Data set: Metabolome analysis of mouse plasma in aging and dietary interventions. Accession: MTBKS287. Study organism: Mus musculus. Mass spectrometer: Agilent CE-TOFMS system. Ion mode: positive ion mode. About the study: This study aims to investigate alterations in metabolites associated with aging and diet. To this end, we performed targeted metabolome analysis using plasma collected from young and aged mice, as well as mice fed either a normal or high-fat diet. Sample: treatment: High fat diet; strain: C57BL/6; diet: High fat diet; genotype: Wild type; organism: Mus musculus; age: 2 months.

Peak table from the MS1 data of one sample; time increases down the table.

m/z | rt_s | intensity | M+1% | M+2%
165.059 | 2775 | 4.0e3 | - | -
116.986 | 2776 | 4.8e3 | - | -
117.010 | 2776 | 3.0e3 | - | -
107.069 | 2777 | 4.5e3 | - | -
67.313 | 2777 | 2.8e3 | - | -
162.991 | 2778 | 4.0e3 | - | -
64.017 | 2778 | 3.9e3 | - | -
457.354 | 2778 | 3.2e3 | - | -
67.030 | 2778 | 3.2e3 | - | -
87.080 | 2778 | 2.9e3 | - | -
66.253 | 2780 | 7.6e3 | - | -
66.611 | 2781 | 4.8e3 | - | -
425.213 | 2782 | 7.1e3 | - | -
66.230 | 2782 | 8.3e3 | - | -
66.437 | 2782 | 5.6e3 | - | -
66.775 | 2782 | 4.1e3 | - | -
66.841 | 2783 | 3.6e3 | - | -
66.870 | 2784 | 3.4e3 | - | -
66.413 | 2785 | 6.2e3 | - | -
165.063 | 2786 | 3.7e3 | - | -
84.961 | 2786 | 2.9e3 | - | -
135.002 | 2786 | 5.8e3 | - | -
87.081 | 2786 | 2.6e3 | - | -
67.247 | 2787 | 2.8e3 | - | -
66.983 | 2788 | 3.1e3 | - | -
116.986 | 2788 | 4.8e3 | - | -
83.149 | 2789 | 3.0e3 | - | -
297.239 | 2789 | 3.0e3 | - | -
107.073 | 2790 | 3.9e3 | - | -
66.606 | 2790 | 4.5e3 | - | -
68.016 | 2792 | 3.9e3 | - | -
66.211 | 2793 | 9.4e3 | - | -
66.493 | 2794 | 5.1e3 | - | -
66.502 | 2800 | 5.2e3 | - | -
66.470 | 2801 | 5.5e3 | - | -
134.997 | 2801 | 5.3e3 | - | -
67.238 | 2801 | 2.7e3 | - | -
425.220 | 2802 | 6.7e3 | - | -
116.996 | 2802 | 5.0e3 | - | -
68.019 | 2802 | 4.3e3 | - | -
162.995 | 2802 | 4.1e3 | - | -
165.063 | 2803 | 3.7e3 | - | -
297.245 | 2803 | 2.8e3 | - | -
93.089 | 2804 | 5.2e3 | - | -
66.644 | 2804 | 4.3e3 | - | -
117.010 | 2804 | 2.5e3 | - | -
193.036 | 2805 | 3.5e3 | - | -
67.380 | 2805 | 2.6e3 | - | -
175.024 | 2806 | 3.1e3 | - | -
66.860 | 2806 | 3.5e3 | - | -
65.869 | 2807 | 1.1e4 | - | -
215.019 | 2807 | 5.5e3 | - | -
457.353 | 2807 | 2.9e3 | - | -
385.299 | 2807 | 2.6e3 | - | -
369.295 | 2808 | 4.0e3 | - | -
377.330 | 2808 | 3.4e3 | - | -
65.968 | 2808 | 9.2e3 | - | -
107.073 | 2808 | 3.8e3 | - | -
425.213 | 2809 | 6.4e3 | 27 | -
67.257 | 2810 | 2.7e3 | - | -
66.024 | 2813 | 8.7e3 | - | -
68.023 | 2813 | 4.3e3 | - | -
64.017 | 2814 | 3.9e3 | - | -
67.328 | 2814 | 2.6e3 | - | -
66.931 | 2815 | 3.3e3 | - | -
66.230 | 2817 | 8.2e3 | - | -
165.059 | 2817 | 4.1e3 | - | -
66.578 | 2819 | 4.7e3 | - | -
67.427 | 2820 | 2.5e3 | - | -
369.295 | 2821 | 3.9e3 | - | -
425.213 | 2822 | 6.4e3 | - | -
67.021 | 2822 | 3.2e3 | - | -
385.291 | 2822 | 2.8e3 | - | -
66.512 | 2822 | 5.2e3 | - | -
67.333 | 2822 | 2.6e3 | - | -
68.071 | 2823 | 2.6e3 | - | -
165.014 | 2823 | 2.5e3 | - | -
65.869 | 2824 | 1.1e4 | - | -
369.302 | 2824 | 4.3e3 | - | -
68.996 | 2825 | 5.3e3 | - | -
135.002 | 2828 | 5.6e3 | - | -
457.353 | 2828 | 2.6e3 | - | -
116.996 | 2829 | 5.7e3 | - | -
66.512 | 2831 | 5.3e3 | - | -
182.033 | 2831 | 3.0e3 | - | -
68.076 | 2832 | 2.7e3 | - | -
93.054 | 2833 | 5.2e3 | - | -
165.063 | 2834 | 4.0e3 | - | -
297.239 | 2834 | 2.7e3 | - | -
162.995 | 2834 | 3.3e3 | - | -
97.202 | 2835 | 2.6e3 | - | -
66.822 | 2838 | 4.0e3 | - | -
93.089 | 2838 | 4.9e3 | - | -
151.095 | 2838 | 3.5e3 | - | -
425.220 | 2839 | 6.8e3 | - | -
162.990 | 2839 | 3.7e3 | - | -
67.242 | 2840 | 2.9e3 | - | -
66.427 | 2840 | 5.7e3 | - | -
66.455 | 2840 | 5.5e3 | - | -
68.020 | 2840 | 4.5e3 | - | -
151.089 | 2841 | 4.3e3 | - | -
66.230 | 2842 | 7.9e3 | - | -
66.394 | 2842 | 5.9e3 | - | -
66.756 | 2842 | 3.9e3 | - | -
457.353 | 2842 | 2.9e3 | - | -
68.072 | 2842 | 2.6e3 | - | -
66.310 | 2844 | 7.0e3 | - | -
165.063 | 2846 | 3.4e3 | - | -
67.030 | 2846 | 3.2e3 | - | -
385.292 | 2847 | 2.5e3 | - | -
153.030 | 2848 | 7.4e3 | - | -
135.002 | 2848 | 7.4e3 | - | -
165.059 | 2848 | 4.2e3 | - | -
297.239 | 2848 | 3.1e3 | - | -
162.991 | 2849 | 4.6e3 | - | -
84.961 | 2849 | 3.1e3 | - | -
93.054 | 2850 | 5.4e3 | - | -
67.025 | 2850 | 3.2e3 | - | -
66.277 | 2852 | 7.1e3 | - | -
66.253 | 2853 | 7.4e3 | - | -
107.072 | 2854 | 4.0e3 | - | -
51.106 | 2854 | 2.7e3 | - | -
68.999 | 2854 | 5.3e3 | - | -
64.019 | 2854 | 3.7e3 | - | -
151.095 | 2856 | 3.7e3 | - | -
83.149 | 2856 | 3.0e3 | - | -
116.986 | 2857 | 5.3e3 | - | -
66.503 | 2859 | 5.0e3 | - | -
165.005 | 2859 | 2.6e3 | - | -
134.997 | 2860 | 5.5e3 | - | -
116.996 | 2860 | 5.1e3 | - | -
162.995 | 2862 | 4.4e3 | - | -
125.039 | 2863 | 3.1e3 | - | -
65.958 | 2864 | 9.7e3 | - | -
385.299 | 2864 | 2.7e3 | - | -
297.245 | 2864 | 2.5e3 | - | -
65.991 | 2866 | 9.3e3 | - | -
69.000 | 2866 | 4.9e3 | - | -
66.785 | 2866 | 3.8e3 | - | -
165.063 | 2866 | 3.8e3 | - | -
182.033 | 2867 | 3.0e3 | - | -
93.050 | 2868 | 5.1e3 | - | -
162.991 | 2869 | 4.5e3 | - | -
68.020 | 2869 | 4.1e3 | - | -
66.286 | 2870 | 7.2e3 | - | -
151.089 | 2870 | 4.1e3 | - | -
425.213 | 2872 | 7.1e3 | - | -
93.054 | 2872 | 5.1e3 | - | -
93.092 | 2872 | 4.6e3 | - | -
107.072 | 2873 | 3.7e3 | - | -
66.404 | 2874 | 5.9e3 | - | -
66.860 | 2874 | 3.6e3 | - | -
107.069 | 2874 | 4.2e3 | - | -
67.186 | 2875 | 3.3e3 | - | -
66.681 | 2876 | 4.3e3 | - | -
97.212 | 2876 | 2.6e3 | - | -
65.925 | 2878 | 1.0e4 | - | -
66.568 | 2878 | 4.7e3 | - | -
65.996 | 2880 | 9.3e3 | - | -
97.171 | 2880 | 7.5e3 | - | -
93.088 | 2880 | 4.7e3 | - | -
369.302 | 2882 | 4.6e3 | - | -
68.022 | 2884 | 4.4e3 | - | -
84.963 | 2884 | 2.6e3 | - | -
165.059 | 2885 | 3.9e3 | - | -
425.213 | 2886 | 7.2e3 | - | -
93.051 | 2886 | 5.2e3 | - | -
66.024 | 2886 | 8.8e3 | - | -
151.095 | 2886 | 3.8e3 | - | -
297.239 | 2888 | 2.9e3 | - | -
67.337 | 2888 | 2.6e3 | - | -
66.230 | 2889 | 8.1e3 | - | -
66.371 | 2889 | 6.1e3 | - | -
66.700 | 2889 | 4.2e3 | - | -
107.069 | 2889 | 4.1e3 | - | -
369.295 | 2889 | 4.0e3 | - | -
197.224 | 2890 | 2.6e3 | - | -
151.089 | 2890 | 4.0e3 | - | -
83.149 | 2890 | 3.0e3 | - | -
297.246 | 2891 | 2.5e3 | - | -
67.025 | 2892 | 3.3e3 | - | -
457.346 | 2892 | 2.8e3 | - | -
385.291 | 2892 | 2.7e3 | - | -
64.017 | 2894 | 4.1e3 | - | -
97.202 | 2894 | 2.6e3 | - | -
66.681 | 2895 | 4.2e3 | - | -
165.063 | 2896 | 4.1e3 | - | -
135.002 | 2896 | 6.0e3 | - | -
116.997 | 2896 | 5.2e3 | - | -
66.663 | 2896 | 4.3e3 | - | -
457.353 | 2896 | 3.0e3 | - | -
65.977 | 2897 | 9.1e3 | - | -
67.219 | 2898 | 2.9e3 | - | -
67.318 | 2898 | 2.7e3 | - | -
164.985 | 2898 | 2.6e3 | - | -
68.023 | 2898 | 4.1e3 | - | -
93.050 | 2899 | 5.2e3 | - | -
151.089 | 2900 | 4.0e3 | - | -
67.238 | 2900 | 3.0e3 | - | -
67.294 | 2902 | 2.7e3 | - | -
